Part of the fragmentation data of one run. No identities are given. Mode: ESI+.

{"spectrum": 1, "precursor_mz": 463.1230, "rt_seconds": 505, "peak_list": [[149.043,3],[165.090,9],[167.055,7],[169.033,2],[191.107,2],[203.106,11],[207.031,9],[209.015,2],[223.063,44],[224.065,10],[225.043,100],[226.043,16],[227.037,7],[229.121,2],[265.021,2],[266.997,6],[281.051,15],[282.054,6],[283.033,9],[284.028,2],[285.010,13],[286.010,4],[287.006,2],[299.061,88],[300.062,26],[301.060,15],[355.069,5],[356.074,2]]}

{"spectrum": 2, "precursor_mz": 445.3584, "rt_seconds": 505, "peak_list": [[97.100,1],[109.101,1],[137.095,7],[149.097,4],[151.076,1],[165.090,100],[166.094,12],[167.057,1],[175.078,1],[177.091,6],[189.091,5],[190.099,1],[191.106,4],[203.106,16],[204.109,2],[205.124,1],[217.123,2],[225.041,2],[231.138,2],[342.997,1],[359.031,1],[427.353,1]]}

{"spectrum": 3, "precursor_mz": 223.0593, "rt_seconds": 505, "peak_list": [[107.046,17],[116.981,22],[118.997,18],[130.999,26],[132.958,46],[155.019,22],[155.973,21],[169.035,37],[191.001,81],[192.001,25],[207.031,87],[209.012,100],[210.008,28],[213.008,19],[214.990,40]]}

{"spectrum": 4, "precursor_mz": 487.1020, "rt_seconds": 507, "peak_list": [[321.273,3],[484.354,7],[485.114,38],[485.275,3],[485.360,100],[487.107,15]]}

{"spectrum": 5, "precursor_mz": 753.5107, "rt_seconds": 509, "peak_list": [[125.020,3],[165.088,2],[181.083,1],[227.050,2],[293.251,2],[374.310,2],[375.250,100],[376.253,20],[377.260,3],[379.264,1],[387.245,1],[390.297,2],[393.263,3],[397.106,2],[401.267,80],[402.214,2],[402.271,17],[403.282,7],[622.022,1],[623.953,1],[751.494,1]]}

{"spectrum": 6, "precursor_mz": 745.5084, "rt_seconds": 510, "peak_list": [[125.019,3],[333.240,4],[375.168,1],[375.250,100],[376.254,24],[377.252,3],[393.168,1],[393.260,100],[394.264,21],[395.267,3]]}

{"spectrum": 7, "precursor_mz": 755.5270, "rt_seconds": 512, "peak_list": [[125.013,2],[137.053,2],[184.074,2],[252.127,2],[273.047,2],[367.214,2],[375.250,100],[376.253,26],[377.252,2],[382.187,2],[387.291,2],[393.257,3],[401.264,14],[402.266,8],[403.280,62],[404.282,21],[405.286,2]]}

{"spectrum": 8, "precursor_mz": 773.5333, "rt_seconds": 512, "peak_list": [[179.146,1],[262.117,1],[276.845,1],[281.091,1],[333.239,4],[335.264,1],[349.195,1],[375.246,1],[393.260,100],[394.263,30],[395.265,3],[396.278,1],[401.042,1],[401.269,12],[402.278,2],[403.191,1],[403.284,65],[404.283,20],[405.295,4],[437.201,1],[595.390,2]]}

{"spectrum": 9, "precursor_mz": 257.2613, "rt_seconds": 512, "peak_list": [[88.073,50],[97.098,15],[102.090,100],[109.100,18],[115.093,15],[115.966,15],[116.104,24],[135.118,14],[142.976,16],[144.138,26],[172.171,14],[187.026,19],[200.196,29]]}

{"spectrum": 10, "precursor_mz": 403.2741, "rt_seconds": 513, "peak_list": [[115.962,14],[117.959,7],[121.100,6],[125.991,6],[132.087,5],[133.975,9],[135.963,6],[145.097,5],[147.117,4],[149.985,8],[150.959,5],[177.980,5],[179.974,5],[203.135,5],[227.922,4],[230.918,7],[247.931,11],[248.974,5],[278.980,8],[287.944,5],[311.947,7],[329.969,6],[337.199,4],[351.966,5],[359.227,5],[373.960,5],[393.981,6],[403.279,100]]}

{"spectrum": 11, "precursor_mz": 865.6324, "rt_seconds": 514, "peak_list": [[142.027,2],[227.111,3],[321.273,6],[326.024,2],[347.134,2],[401.268,3],[403.282,34],[404.285,5],[405.299,2],[482.391,2],[483.344,8],[484.352,29],[485.242,2],[485.358,100],[486.268,2],[486.364,31],[487.311,2],[487.371,6],[862.539,3],[863.541,3]]}

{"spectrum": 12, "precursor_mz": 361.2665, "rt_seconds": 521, "peak_list": [[81.033,9],[91.055,11],[93.069,9],[95.047,100],[95.084,18],[96.051,10],[103.052,7],[105.069,23],[107.048,39],[107.085,14],[109.104,9],[115.053,11],[117.068,17],[119.086,11],[121.062,21],[129.070,8],[131.083,12],[133.098,10],[135.080,13],[135.114,9],[143.082,9],[145.098,11],[159.116,7],[161.133,7],[171.117,7],[189.128,10],[205.158,10],[301.255,12]]}

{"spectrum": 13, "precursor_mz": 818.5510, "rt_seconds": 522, "peak_list": [[181.083,1],[186.063,1],[204.079,1],[277.215,7],[278.224,1],[365.303,2],[401.266,26],[402.269,7],[403.271,1],[437.194,3],[438.190,1],[439.281,4],[440.290,100],[441.223,1],[441.291,28],[442.295,4],[443.233,1],[443.310,3],[475.232,1]]}

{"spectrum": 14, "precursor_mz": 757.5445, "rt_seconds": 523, "peak_list": [[184.073,4],[379.281,21],[380.287,5],[401.266,100],[402.269,27],[403.277,3],[441.295,2]]}

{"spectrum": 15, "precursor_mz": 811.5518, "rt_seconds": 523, "peak_list": [[165.087,6],[184.073,23],[193.120,6],[262.042,5],[291.239,5],[335.223,6],[401.264,33],[402.269,10],[431.188,6],[431.300,7],[433.293,100],[434.296,23],[435.294,7],[437.192,10],[457.275,5],[513.294,8]]}

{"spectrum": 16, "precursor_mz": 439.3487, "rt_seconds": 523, "peak_list": [[95.085,9],[107.084,13],[109.100,12],[119.084,10],[121.100,14],[133.099,19],[135.116,19],[145.101,7],[147.115,18],[149.130,23],[153.089,6],[161.131,11],[163.147,13],[175.148,11],[177.163,6],[187.148,5],[189.163,63],[190.166,6],[191.178,52],[192.183,9],[201.163,16],[203.179,100],[204.180,12],[205.196,16],[215.179,10],[217.194,7],[249.184,10],[393.350,6]]}

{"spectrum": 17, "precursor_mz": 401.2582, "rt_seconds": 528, "peak_list": [[95.045,13],[95.084,11],[98.973,15],[113.057,100],[114.060,14],[117.960,7],[121.098,10],[125.019,51],[129.069,8],[131.087,9],[135.077,10],[135.116,7],[139.072,8],[149.122,6],[159.115,7],[173.128,7],[189.120,10],[201.005,7],[299.237,15],[300.232,6],[301.246,10],[315.201,6],[334.215,8],[341.246,8],[358.213,10],[361.217,8],[375.221,18],[376.226,15]]}

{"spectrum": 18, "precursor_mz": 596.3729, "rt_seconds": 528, "peak_list": [[95.046,18],[113.059,58],[121.101,22],[147.115,17],[157.100,17],[161.133,19],[169.016,22],[173.011,21],[183.033,20],[187.023,26],[195.035,18],[197.046,17],[201.042,17],[219.210,16],[221.151,20],[235.066,18],[236.070,19],[301.252,100],[302.259,24],[319.267,16],[333.174,78],[334.177,33],[335.168,32],[336.174,18],[373.179,47],[375.183,16],[435.205,29],[437.203,21]]}

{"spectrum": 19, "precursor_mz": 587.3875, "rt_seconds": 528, "peak_list": [[95.046,7],[98.976,15],[113.059,30],[134.997,9],[144.088,8],[188.115,11],[191.021,11],[197.115,8],[201.007,7],[209.119,100],[210.119,8],[218.125,91],[219.018,25],[227.130,9],[301.249,9],[333.209,26],[357.209,14],[361.209,18],[375.221,98],[376.223,25],[398.251,32],[398.762,18],[399.220,20],[400.219,10],[417.230,29],[418.230,10],[477.254,10],[558.016,26]]}

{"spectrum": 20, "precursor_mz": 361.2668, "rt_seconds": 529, "peak_list": [[91.053,14],[93.068,8],[95.048,100],[95.082,8],[96.050,9],[105.067,13],[107.048,29],[107.084,13],[109.099,11],[117.071,8],[119.085,23],[121.064,18],[121.101,13],[128.059,7],[129.067,12],[131.083,14],[135.077,9],[135.113,14],[143.083,10],[145.100,17],[147.116,12],[149.130,7],[159.112,11],[173.130,8],[185.130,7],[201.162,9],[205.158,9],[268.302,9]]}

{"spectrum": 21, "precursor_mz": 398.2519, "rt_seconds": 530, "peak_list": [[95.046,20],[98.973,44],[109.060,9],[113.058,100],[116.984,18],[119.087,12],[121.100,20],[125.020,25],[133.098,9],[134.991,13],[135.080,10],[145.097,9],[147.117,11],[159.114,10],[177.000,11],[188.109,15],[191.023,10],[195.013,11],[209.120,14],[218.124,14],[219.020,15],[311.291,9],[333.211,46],[357.208,36],[361.206,21],[375.218,82],[376.223,22],[393.227,9]]}

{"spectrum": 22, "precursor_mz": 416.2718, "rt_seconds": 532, "peak_list": [[95.085,11],[108.043,16],[109.098,11],[123.117,9],[133.097,11],[134.024,8],[136.037,100],[137.042,10],[151.074,10],[152.033,51],[154.050,30],[161.131,8],[165.092,7],[177.092,17],[180.030,12],[191.107,9],[204.065,17],[218.081,18],[222.073,9],[232.095,20],[236.100,6],[246.113,9],[250.111,14],[264.126,12],[278.139,10],[288.158,6],[313.209,7],[331.217,20]]}

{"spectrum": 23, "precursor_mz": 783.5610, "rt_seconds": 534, "peak_list": [[125.020,2],[184.075,2],[401.266,100],[402.269,41],[403.273,7],[405.298,25],[406.302,5]]}

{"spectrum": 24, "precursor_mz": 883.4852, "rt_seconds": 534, "peak_list": [[110.976,20],[111.110,27],[175.143,19],[221.076,28],[360.068,19],[365.108,24],[401.266,21],[405.307,25],[457.312,26],[501.356,100],[502.348,25],[503.366,21],[505.294,20],[505.334,35],[659.365,20],[721.450,26],[722.462,20]]}

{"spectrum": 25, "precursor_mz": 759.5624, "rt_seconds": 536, "peak_list": [[125.019,3],[184.071,5],[281.110,1],[307.225,1],[345.273,2],[377.265,100],[378.270,26],[379.274,5],[401.264,8],[402.269,10],[403.276,3],[405.296,83],[406.301,19],[407.306,2],[757.453,1]]}

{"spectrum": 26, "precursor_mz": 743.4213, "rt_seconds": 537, "peak_list": [[109.098,2],[144.117,2],[145.048,2],[243.084,2],[247.135,2],[259.089,2],[281.184,2],[329.186,2],[335.249,3],[358.201,2],[363.177,2],[363.252,2],[365.138,4],[374.256,2],[401.261,4],[405.295,5],[409.196,2],[465.208,19],[466.199,3],[497.308,2],[519.288,15],[520.293,6],[521.299,2],[743.432,100]]}

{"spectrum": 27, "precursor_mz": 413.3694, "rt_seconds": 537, "peak_list": [[91.054,1],[105.072,2],[119.083,2],[121.099,2],[147.116,1],[149.062,3],[149.096,100],[150.099,7],[159.077,1],[160.088,2],[161.093,2],[174.104,6],[175.109,10],[176.115,3],[187.114,2],[188.115,2],[189.127,54],[190.128,9],[203.096,1],[203.142,8],[204.151,1],[215.178,1],[217.155,1],[355.203,1],[411.308,2]]}

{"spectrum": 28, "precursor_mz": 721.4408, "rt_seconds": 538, "peak_list": [[91.053,8],[93.067,12],[105.070,14],[109.098,8],[119.083,14],[121.101,9],[133.100,13],[143.084,8],[145.102,9],[147.115,26],[149.132,8],[161.131,18],[171.115,28],[189.129,16],[190.132,8],[207.137,47],[261.222,12],[281.174,100],[282.180,12],[335.256,94],[336.263,19],[337.266,7],[377.267,7],[378.274,7],[401.266,7],[541.339,9],[541.394,51],[542.393,29]]}

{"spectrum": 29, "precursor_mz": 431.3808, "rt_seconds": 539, "peak_list": [[93.069,1],[101.063,1],[109.100,1],[115.055,1],[147.116,2],[149.095,100],[150.099,14],[161.101,2],[164.075,1],[167.111,1],[174.105,5],[175.112,7],[176.112,2],[189.128,37],[190.128,5],[197.012,2],[203.143,8],[210.074,1],[339.221,4],[357.229,2],[413.380,3],[414.376,2]]}

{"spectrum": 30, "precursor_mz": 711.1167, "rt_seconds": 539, "peak_list": [[137.056,39],[335.178,34],[339.220,35],[353.272,52],[379.283,100],[381.233,33],[401.263,41],[597.494,32],[598.493,78],[622.030,39]]}

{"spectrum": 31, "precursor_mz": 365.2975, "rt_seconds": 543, "peak_list": [[77.038,8],[79.052,11],[81.067,13],[91.053,55],[93.068,80],[95.085,100],[96.086,9],[97.062,9],[105.069,39],[107.083,70],[109.100,58],[110.104,9],[111.080,6],[119.082,19],[121.100,99],[122.103,12],[123.113,14],[131.084,9],[133.099,33],[135.115,60],[147.115,21],[149.133,29],[161.130,13],[163.142,8],[175.149,12],[189.164,8],[191.180,13],[296.329,12]]}

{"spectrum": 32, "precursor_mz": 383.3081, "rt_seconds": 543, "peak_list": [[79.053,15],[81.067,27],[91.052,42],[93.068,78],[94.071,12],[95.084,100],[96.088,10],[105.068,67],[107.085,99],[109.100,79],[119.084,53],[121.099,89],[122.104,12],[123.115,23],[131.086,10],[133.099,65],[135.115,84],[136.118,8],[147.116,36],[149.131,26],[161.131,43],[163.148,12],[175.148,33],[177.163,12],[189.161,11],[191.179,16],[205.194,11],[287.275,12]]}

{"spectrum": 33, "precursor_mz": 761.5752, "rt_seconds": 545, "peak_list": [[184.073,3],[377.266,33],[378.270,9],[379.283,39],[380.283,9],[401.268,2],[405.298,100],[406.301,22],[407.303,3]]}

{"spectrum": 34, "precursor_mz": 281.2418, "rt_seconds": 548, "peak_list": [[81.065,20],[83.082,10],[91.054,48],[93.068,55],[95.085,99],[97.064,12],[105.068,77],[106.070,10],[107.084,55],[109.101,100],[119.085,84],[121.099,33],[123.081,12],[123.115,25],[133.100,64],[135.116,23],[147.116,56],[148.118,10],[149.129,25],[153.125,10],[161.131,43],[163.145,19],[165.130,14],[175.149,23],[179.136,11],[189.164,26],[245.226,28],[246.231,12]]}

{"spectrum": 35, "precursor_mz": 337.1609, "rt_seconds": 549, "peak_list": [[116.984,19],[130.999,53],[140.983,55],[142.980,23],[142.999,52],[149.009,27],[153.020,19],[153.990,25],[154.999,19],[156.996,21],[157.014,50],[159.010,23],[164.997,22],[166.999,40],[169.014,58],[170.995,43],[174.990,75],[176.985,27],[177.020,22],[182.995,19],[183.032,33],[184.986,17],[185.011,70],[186.989,23],[189.005,100],[191.000,62],[201.005,27],[203.018,18]]}

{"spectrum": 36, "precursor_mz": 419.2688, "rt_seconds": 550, "peak_list": [[104.064,21],[106.070,34],[119.083,42],[136.027,19],[136.040,25],[139.885,20],[140.892,29],[145.102,31],[156.887,21],[157.890,18],[160.052,27],[161.093,18],[169.991,17],[194.925,28],[197.007,20],[210.924,17],[212.940,21],[277.062,25],[281.092,22],[317.191,24],[333.172,27],[358.991,19],[359.254,100],[365.153,24],[379.159,22],[416.283,19],[416.313,56],[417.323,42]]}

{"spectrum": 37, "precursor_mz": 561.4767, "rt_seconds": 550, "peak_list": [[95.084,51],[97.099,36],[105.068,20],[107.084,25],[109.101,68],[111.115,27],[121.099,36],[123.115,31],[133.099,55],[135.117,29],[137.132,23],[147.115,60],[149.131,49],[151.110,26],[151.147,20],[161.132,59],[163.147,34],[165.128,28],[175.148,43],[179.142,28],[189.163,35],[193.157,35],[203.178,21],[207.173,25],[245.226,100],[246.229,25],[263.236,90],[543.473,21]]}

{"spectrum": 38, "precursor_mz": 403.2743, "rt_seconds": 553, "peak_list": [[76.934,46],[115.960,50],[117.959,80],[133.095,40],[149.015,44],[199.024,45],[241.036,61],[248.922,42],[309.961,39],[312.929,47],[320.979,59],[337.201,100],[343.258,80]]}

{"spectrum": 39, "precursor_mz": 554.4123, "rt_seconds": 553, "peak_list": [[95.088,6],[121.100,15],[123.114,6],[131.002,19],[134.980,5],[135.118,8],[149.009,7],[149.134,6],[167.024,6],[191.023,11],[207.136,9],[223.050,20],[225.036,5],[244.155,9],[265.251,16],[315.091,5],[321.213,25],[322.212,5],[339.221,100],[339.285,13],[340.220,24],[357.229,19],[358.225,10],[362.239,8],[376.275,19],[376.779,6],[395.241,11],[413.256,13]]}

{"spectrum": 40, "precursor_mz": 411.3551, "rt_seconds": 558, "peak_list": [[95.083,42],[107.084,51],[109.101,74],[119.086,39],[121.098,46],[123.120,21],[133.100,52],[135.114,36],[145.100,33],[147.114,25],[149.134,44],[159.117,28],[161.132,67],[163.144,25],[173.131,30],[175.149,76],[177.163,31],[187.148,32],[189.164,74],[191.180,48],[201.161,31],[203.181,100],[215.179,40],[217.194,35],[243.211,27],[257.226,18],[393.346,22],[411.361,31]]}

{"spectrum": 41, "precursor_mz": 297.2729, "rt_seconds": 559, "peak_list": [[79.053,11],[83.085,20],[93.067,49],[95.084,65],[97.062,37],[97.099,24],[105.071,15],[107.083,89],[109.100,59],[111.079,35],[111.114,12],[119.086,9],[121.099,91],[123.113,15],[125.094,15],[135.116,100],[136.117,12],[139.108,16],[149.130,61],[150.134,10],[153.128,15],[154.128,12],[163.149,20],[165.164,16],[191.179,11],[205.194,10],[247.242,29],[265.259,20]]}

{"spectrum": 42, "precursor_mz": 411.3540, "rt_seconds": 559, "peak_list": [[95.084,36],[105.070,30],[107.084,58],[109.099,91],[119.083,48],[121.099,48],[123.115,27],[133.100,82],[135.115,70],[147.115,76],[149.133,51],[159.117,32],[161.133,72],[163.149,33],[173.133,35],[175.148,100],[177.163,51],[187.148,40],[189.164,87],[191.179,70],[201.163,63],[203.180,100],[205.192,30],[215.180,43],[217.196,44],[229.196,30],[243.212,28],[393.350,32]]}

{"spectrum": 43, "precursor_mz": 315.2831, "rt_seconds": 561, "peak_list": [[79.051,13],[93.067,29],[95.083,50],[97.063,15],[97.101,17],[105.067,13],[107.084,100],[109.101,50],[111.076,20],[111.115,15],[121.100,59],[123.116,10],[125.095,23],[135.116,80],[136.118,11],[139.112,15],[147.115,10],[149.132,55],[163.149,14],[167.141,11],[177.164,18],[181.159,10],[187.109,13],[191.178,20],[205.198,10],[247.244,43],[248.243,10],[265.252,33]]}

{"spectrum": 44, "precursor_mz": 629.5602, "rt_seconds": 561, "peak_list": [[95.084,5],[97.100,4],[109.099,6],[111.116,5],[121.099,11],[123.115,4],[125.094,4],[135.115,11],[137.131,5],[139.110,5],[149.131,17],[151.147,5],[153.126,7],[163.148,10],[165.164,5],[167.144,7],[177.163,8],[181.158,5],[191.178,10],[195.174,7],[199.167,5],[205.193,4],[247.242,85],[248.245,14],[265.252,83],[266.256,18],[297.279,100],[298.282,22]]}

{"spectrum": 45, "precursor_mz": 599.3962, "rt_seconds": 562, "peak_list": [[95.083,11],[109.099,12],[121.100,11],[133.100,13],[135.115,11],[183.033,14],[187.026,17],[197.046,12],[199.025,14],[201.040,14],[213.041,11],[269.033,14],[283.046,16],[285.258,12],[303.267,51],[321.278,100],[322.284,19],[335.186,15],[339.110,13],[349.204,11],[374.200,11],[375.200,24],[377.201,11],[395.206,15],[435.206,11],[437.220,49],[438.224,21],[439.217,20]]}

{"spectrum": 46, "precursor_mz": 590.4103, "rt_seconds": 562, "peak_list": [[95.084,4],[98.975,11],[116.984,4],[121.100,4],[177.006,8],[189.122,11],[191.024,6],[198.123,8],[210.127,83],[219.017,12],[219.132,38],[237.027,5],[303.270,6],[304.267,4],[321.277,49],[322.285,11],[335.225,18],[336.235,4],[359.226,85],[360.230,25],[377.236,100],[378.239,29],[400.274,32],[400.776,21],[401.237,53],[402.239,14],[419.246,21],[420.251,10]]}

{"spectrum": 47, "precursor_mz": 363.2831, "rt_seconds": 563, "peak_list": [[81.068,17],[91.052,16],[93.068,29],[95.047,16],[95.083,31],[105.068,36],[107.084,34],[109.099,25],[117.068,23],[119.085,30],[121.101,96],[122.103,21],[131.084,71],[133.100,47],[135.077,19],[135.115,45],[137.093,16],[145.100,100],[147.114,20],[149.095,22],[159.116,50],[173.131,28],[187.149,20],[189.162,18],[247.239,38],[285.260,69],[286.265,20],[303.271,28]]}

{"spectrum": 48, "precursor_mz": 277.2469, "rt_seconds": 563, "peak_list": [[91.055,10],[93.068,6],[95.048,100],[95.081,5],[96.052,15],[96.084,4],[105.068,12],[107.087,4],[109.064,4],[119.054,4],[121.100,7],[149.136,4],[277.243,7]]}

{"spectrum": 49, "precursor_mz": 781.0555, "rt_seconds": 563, "peak_list": [[210.127,4],[219.132,3],[321.279,1],[400.274,14],[400.776,7],[401.237,1],[401.276,2],[403.281,100],[404.285,14]]}

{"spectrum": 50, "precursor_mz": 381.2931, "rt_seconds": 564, "peak_list": [[81.033,14],[91.053,33],[93.068,31],[95.085,43],[105.068,35],[107.085,38],[109.099,45],[113.059,21],[117.068,16],[119.085,37],[121.100,100],[122.103,11],[123.115,13],[131.084,32],[133.100,33],[135.117,30],[137.095,15],[145.100,65],[147.117,26],[149.133,18],[159.116,38],[173.130,18],[175.148,14],[187.148,23],[247.241,11],[285.256,46],[303.268,28],[321.281,19]]}

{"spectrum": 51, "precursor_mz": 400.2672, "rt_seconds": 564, "peak_list": [[91.054,9],[95.080,12],[98.974,28],[105.069,14],[109.101,18],[116.984,13],[119.084,10],[121.099,10],[125.021,8],[131.086,12],[134.992,10],[135.116,24],[137.094,9],[145.100,21],[147.117,11],[158.993,10],[177.008,16],[177.130,8],[189.119,10],[210.122,13],[303.269,18],[321.279,44],[322.284,9],[335.228,28],[359.226,85],[360.232,17],[377.236,100],[378.242,15]]}

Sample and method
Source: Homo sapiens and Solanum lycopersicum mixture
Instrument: maXis
Material: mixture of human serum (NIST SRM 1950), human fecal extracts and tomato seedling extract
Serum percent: 25
Extract: 70/30 methanol/water, SPE Oasis HLB
Study: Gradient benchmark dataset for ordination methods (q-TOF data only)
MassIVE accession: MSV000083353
